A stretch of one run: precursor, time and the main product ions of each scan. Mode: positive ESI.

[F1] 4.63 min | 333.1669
big peaks, 50-100%: 149.061. mid-size peaks, 15-50%: 81.071 / 93.071 / 115.076 / 117.086 / 130.949 / 133.066 / 191.800 / 201.932 / 202.108 / 287.122 / 314.327.

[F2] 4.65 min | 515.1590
big peaks, 50-100%: 225.043 / 243.054. mid-size peaks, 15-50%: 133.067 / 143.003 / 161.015 / 251.063 / 265.079 / 267.059 / 293.070 / 395.116 / 469.154 / 487.163 / 515.160. small peaks, 0-15%: 98.976 / 123.118 / 185.015 / 207.034 / 275.063 / 277.077 / 335.084 / 470.162 / 488.173.

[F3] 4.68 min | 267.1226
big peaks, 50-100%: 107.049 / 267.122. mid-size peaks, 15-50%: 83.051 / 133.065 / 249.187. small peaks, 0-15%: 81.071 / 83.087 / 85.066 / 93.071 / 95.087 / 101.061 / 107.087 / 108.054 / 109.103 / 123.082 / 123.118 / 124.114 / 133.103 / 135.119 / 137.097 / 161.083 / 161.134.

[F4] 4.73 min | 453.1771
big peaks, 50-100%: 123.119 / 413.267. mid-size peaks, 15-50%: 123.043 / 133.066. small peaks, 0-15%: 81.071 / 83.087 / 95.087 / 99.045 / 140.070 / 165.092 / 213.127 / 298.277 / 301.144 / 303.126 / 319.118.

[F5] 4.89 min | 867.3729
big peaks, 50-100%: 453.167. mid-size peaks, 15-50%: 437.193 / 454.170. small peaks, 0-15%: 438.196 / 455.168.

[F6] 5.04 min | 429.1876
big peaks, 50-100%: 133.065. mid-size peaks, 15-50%: 341.130. small peaks, 0-15%: 97.030 / 105.070 / 119.086 / 133.101 / 134.068 / 172.943 / 190.953 / 279.122 / 323.125 / 342.134 / 343.134.

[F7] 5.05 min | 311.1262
big peaks, 50-100%: 142.939 / 311.126. small peaks, 0-15%: 81.071 / 95.087 / 144.936 / 159.023 / 165.093 / 268.264 / 293.211.

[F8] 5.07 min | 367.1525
big peaks, 50-100%: 367.152. mid-size peaks, 15-50%: 166.975. small peaks, 0-15%: 142.940 / 167.978 / 245.148 / 246.156 / 321.240.

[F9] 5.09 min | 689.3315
big peaks, 50-100%: 367.152. mid-size peaks, 15-50%: 368.156. small peaks, 0-15%: 89.060 / 133.086 / 166.975 / 227.204 / 367.108.

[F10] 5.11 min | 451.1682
big peaks, 50-100%: 81.071 / 83.087 / 89.061 / 95.087 / 107.087 / 109.103 / 121.103 / 133.066 / 137.097 / 140.069 / 145.102 / 173.134 / 435.332 / 441.522. mid-size peaks, 15-50%: 84.965 / 109.067 / 119.087 / 128.866 / 391.339.

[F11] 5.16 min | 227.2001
big peaks, 50-100%: 81.071 / 90.978 / 95.087 / 109.103. mid-size peaks, 15-50%: 83.087 / 85.066 / 93.071 / 97.103 / 99.082 / 107.087 / 111.082 / 121.103 / 135.119 / 149.135 / 191.182. small peaks, 0-15%: 96.090 / 113.098 / 123.082 / 123.118 / 133.103 / 163.967 / 175.150.

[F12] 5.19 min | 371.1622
big peaks, 50-100%: 268.263 / 371.162. small peaks, 0-15%: 81.071 / 89.061 / 95.087 / 107.087 / 109.103 / 123.118 / 268.236 / 269.267.

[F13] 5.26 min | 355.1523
big peaks, 50-100%: 355.152. mid-size peaks, 15-50%: 142.939. small peaks, 0-15%: 81.071 / 95.087 / 109.103 / 144.936 / 199.076 / 213.145 / 275.200 / 308.900 / 315.190.

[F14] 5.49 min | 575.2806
big peaks, 50-100%: 575.283. small peaks, 0-15%: 85.103 / 89.061 / 117.093 / 133.088 / 142.941 / 177.115 / 239.086 / 257.248 / 265.107 / 283.175 / 451.362 / 455.276 / 455.334 / 456.337 / 457.350 / 471.328 / 495.327 / 495.394 / 496.342 / 496.431 / 497.428.

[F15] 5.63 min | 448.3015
big peaks, 50-100%: 201.127 / 319.154 / 375.216. mid-size peaks, 15-50%: 145.065 / 202.130 / 257.190 / 273.148 / 301.143 / 320.158 / 376.220. small peaks, 0-15%: 85.103 / 89.060 / 133.065 / 133.088 / 146.070 / 229.162 / 255.236 / 274.156 / 283.133 / 302.151 / 329.213 / 357.213.

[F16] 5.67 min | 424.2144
big peaks, 50-100%: 337.182 / 355.193. mid-size peaks, 15-50%: 335.167 / 338.185 / 356.196. small peaks, 0-15%: 89.060 / 322.311 / 333.151 / 336.168 / 339.186 / 353.177 / 378.209 / 385.178.

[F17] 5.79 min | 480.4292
big peaks, 50-100%: 89.060 / 133.086. mid-size peaks, 15-50%: 85.103 / 149.023 / 177.112 / 239.149 / 283.174 / 435.366 / 480.436. small peaks, 0-15%: 81.071 / 83.087 / 85.098 / 87.045 / 95.087 / 97.102 / 109.103 / 157.044 / 223.066 / 293.179 / 400.316 / 436.379 / 465.385.

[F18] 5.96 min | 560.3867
big peaks, 50-100%: 347.140 / 403.203 / 459.266 / 515.328. mid-size peaks, 15-50%: 291.078 / 404.206 / 460.268 / 516.331. small peaks, 0-15%: 85.077 / 292.086 / 348.144 / 405.219 / 461.284 / 517.348.

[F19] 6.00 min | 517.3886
big peaks, 50-100%: 392.374. mid-size peaks, 15-50%: 347.317 / 393.375. small peaks, 0-15%: 81.071 / 83.086 / 85.077 / 89.061 / 95.087 / 103.087 / 109.102 / 123.118 / 151.099 / 270.247 / 350.178 / 513.468.

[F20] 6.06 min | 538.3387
big peaks, 50-100%: 413.323. mid-size peaks, 15-50%: 414.327 / 457.349. small peaks, 0-15%: 415.329 / 458.353 / 459.355.

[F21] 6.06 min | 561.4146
big peaks, 50-100%: 436.401. mid-size peaks, 15-50%: 89.062 / 391.341 / 435.367 / 437.404 / 480.425 / 481.428. small peaks, 0-15%: 89.056 / 133.089 / 177.115 / 195.126 / 239.149 / 392.344 / 438.405 / 482.433.

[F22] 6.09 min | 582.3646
big peaks, 50-100%: 457.349. mid-size peaks, 15-50%: 458.353. small peaks, 0-15%: 89.060 / 457.289 / 459.355 / 501.375 / 502.379.

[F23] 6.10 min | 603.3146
big peaks, 50-100%: 603.314. small peaks, 0-15%: 85.103 / 89.060 / 100.113 / 112.088 / 133.086 / 142.938 / 177.114 / 239.087 / 265.107 / 283.174 / 285.282 / 435.368 / 479.394 / 480.427 / 483.365 / 484.368 / 485.380 / 523.357 / 524.374 / 524.451 / 525.456.

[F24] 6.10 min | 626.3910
big peaks, 50-100%: 501.375. mid-size peaks, 15-50%: 502.379 / 545.401 / 546.405. small peaks, 0-15%: 89.060 / 133.086 / 503.381 / 547.408.

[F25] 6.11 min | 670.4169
big peaks, 50-100%: 545.402. mid-size peaks, 15-50%: 546.405. small peaks, 0-15%: 89.060 / 545.322 / 547.408 / 589.428 / 590.432 / 591.434.

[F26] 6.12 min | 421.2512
big peaks, 50-100%: 357.208 / 375.218. mid-size peaks, 15-50%: 335.165 / 337.182 / 339.204 / 355.192 / 358.211 / 359.209 / 376.222 / 377.221. small peaks, 0-15%: 158.997 / 173.010 / 174.990 / 177.005 / 189.005 / 336.176 / 338.190 / 341.199 / 353.185 / 356.203 / 380.232 / 393.237.

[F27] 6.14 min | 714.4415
big peaks, 50-100%: 589.428. mid-size peaks, 15-50%: 590.431. small peaks, 0-15%: 89.060 / 117.091 / 591.435 / 633.454 / 634.457 / 635.457.

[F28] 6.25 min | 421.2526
big peaks, 50-100%: 357.208 / 375.219. mid-size peaks, 15-50%: 89.061 / 335.173 / 337.189 / 355.192 / 358.211 / 359.211 / 377.227. small peaks, 0-15%: 85.103 / 110.072 / 149.025 / 150.028 / 171.139 / 173.012 / 174.991 / 189.008 / 195.124 / 336.172 / 339.201 / 353.182 / 376.228.

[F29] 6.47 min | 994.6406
big peaks, 50-100%: 363.171 / 475.297 / 520.354. mid-size peaks, 15-50%: 251.051 / 307.109 / 364.174 / 419.235 / 420.238 / 519.259 / 520.277 / 521.356. small peaks, 0-15%: 85.103 / 89.061 / 91.923 / 125.000 / 308.117 / 476.309 / 521.284 / 741.597 / 977.703.

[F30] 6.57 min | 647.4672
big peaks, 50-100%: 87.092. mid-size peaks, 15-50%: 647.461. small peaks, 0-15%: 85.077 / 87.045 / 117.092 / 264.270 / 385.297 / 399.315.

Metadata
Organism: Homo sapiens
Instrument: Q Exactive
Preparation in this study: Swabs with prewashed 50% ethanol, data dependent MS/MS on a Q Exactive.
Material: skin or object surface swab
Extract: 50% ethanol swab
Study: MS Group 4 Person 4.1 through 4.4
